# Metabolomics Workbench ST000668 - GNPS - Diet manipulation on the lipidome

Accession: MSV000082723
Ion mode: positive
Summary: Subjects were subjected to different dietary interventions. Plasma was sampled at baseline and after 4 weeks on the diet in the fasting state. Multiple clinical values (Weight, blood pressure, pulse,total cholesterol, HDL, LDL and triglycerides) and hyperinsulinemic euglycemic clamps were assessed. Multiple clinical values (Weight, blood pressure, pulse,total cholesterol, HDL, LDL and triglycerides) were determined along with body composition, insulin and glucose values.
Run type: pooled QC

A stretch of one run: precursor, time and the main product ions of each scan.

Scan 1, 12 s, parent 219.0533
{"MZ": [56.9647, 71.9506, 98.9702, 116.9790, 133.0932, 134.9883, 152.9983, 158.9868, 159.0200, 176.9957, 177.0322, 195.0061, 195.0405, 203.1307], "ab": [182, 161, 929, 481, 67, 407, 108, 110, 92, 282, 855, 948, 999, 218]}

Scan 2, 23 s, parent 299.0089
{"MZ": [135.0018, 217.0766, 217.1054, 230.1005, 299.0110], "ab": [999, 59, 49, 159, 104]}

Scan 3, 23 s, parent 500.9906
{"MZ": [130.9388, 135.0022, 186.9985, 217.0038, 217.0794, 217.1048, 230.0982, 254.9816, 268.9991, 299.0013, 299.0123, 299.1078, 299.1286, 500.9844], "ab": [73, 999, 105, 110, 89, 66, 138, 106, 123, 60, 105, 56, 102, 54]}

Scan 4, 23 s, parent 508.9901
{"MZ": [135.0015, 186.9940, 217.0092, 217.1043, 230.1004, 262.9804, 268.9964, 299.0029, 299.1481, 344.9831, 418.9889, 426.9884, 500.9872, 508.9897], "ab": [501, 217, 48, 74, 113, 703, 242, 194, 81, 999, 61, 106, 121, 382]}

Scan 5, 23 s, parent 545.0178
{"MZ": [135.0023, 186.9939, 230.0951, 230.1066, 254.9806, 262.9812, 268.9961, 299.0071, 344.9830, 426.9720, 463.0172, 500.9856, 508.9861, 545.0103], "ab": [389, 137, 54, 55, 82, 661, 200, 362, 999, 68, 108, 84, 306, 178]}

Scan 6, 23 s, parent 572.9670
{"MZ": [135.0021, 186.9953, 217.0052, 230.1000, 262.9819, 268.9986, 299.0084, 344.9840, 426.9910, 463.0168, 508.9783, 508.9973, 545.0190, 545.3510], "ab": [316, 209, 132, 110, 706, 305, 599, 999, 116, 137, 94, 193, 234, 104]}

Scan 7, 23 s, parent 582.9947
{"MZ": [135.0034, 186.9939, 262.9805, 268.9973, 299.0095, 344.9847, 381.0853, 426.9869, 463.0109, 500.9994, 508.9870, 545.0112, 545.1587, 572.9630], "ab": [136, 278, 524, 335, 473, 999, 132, 129, 187, 123, 291, 196, 119, 153]}

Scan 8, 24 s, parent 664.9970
{"MZ": [186.9946, 262.9806, 268.9974, 299.0090, 344.9841, 418.9844, 426.9862, 432.9986, 490.9553, 501.0005, 508.9892, 515.0054, 545.0106, 590.9907], "ab": [101, 626, 212, 175, 999, 77, 274, 113, 69, 87, 519, 80, 118, 292]}

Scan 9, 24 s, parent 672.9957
{"MZ": [186.9949, 262.9798, 268.9977, 299.0089, 344.9846, 418.9866, 426.9878, 433.0048, 500.9889, 508.9889, 515.0091, 545.0098, 590.9932, 672.9993], "ab": [83, 399, 208, 78, 999, 44, 173, 59, 77, 578, 50, 60, 272, 143]}

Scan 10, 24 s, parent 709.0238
{"MZ": [186.9956, 262.9811, 268.9965, 299.0090, 344.9843, 418.9869, 426.9844, 463.0159, 500.9956, 508.9892, 545.0125, 590.9932, 672.9987, 709.0143], "ab": [54, 433, 130, 89, 999, 53, 169, 57, 67, 505, 111, 214, 178, 86]}

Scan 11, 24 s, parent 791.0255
{"MZ": [186.9953, 262.9818, 269.0038, 299.0071, 344.9838, 350.9996, 426.9911, 463.0184, 508.9918, 545.0176, 590.9909, 672.9924, 709.0383, 709.4471], "ab": [61, 352, 151, 172, 999, 50, 230, 165, 428, 169, 277, 340, 98, 71]}

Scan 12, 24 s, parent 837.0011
{"MZ": [262.9799, 268.9951, 299.0072, 344.9843, 351.0002, 426.9875, 432.9988, 463.0154, 508.9904, 545.0247, 545.0920, 590.9998, 672.9938, 673.3635], "ab": [380, 195, 171, 999, 69, 224, 91, 109, 653, 211, 65, 230, 406, 72]}
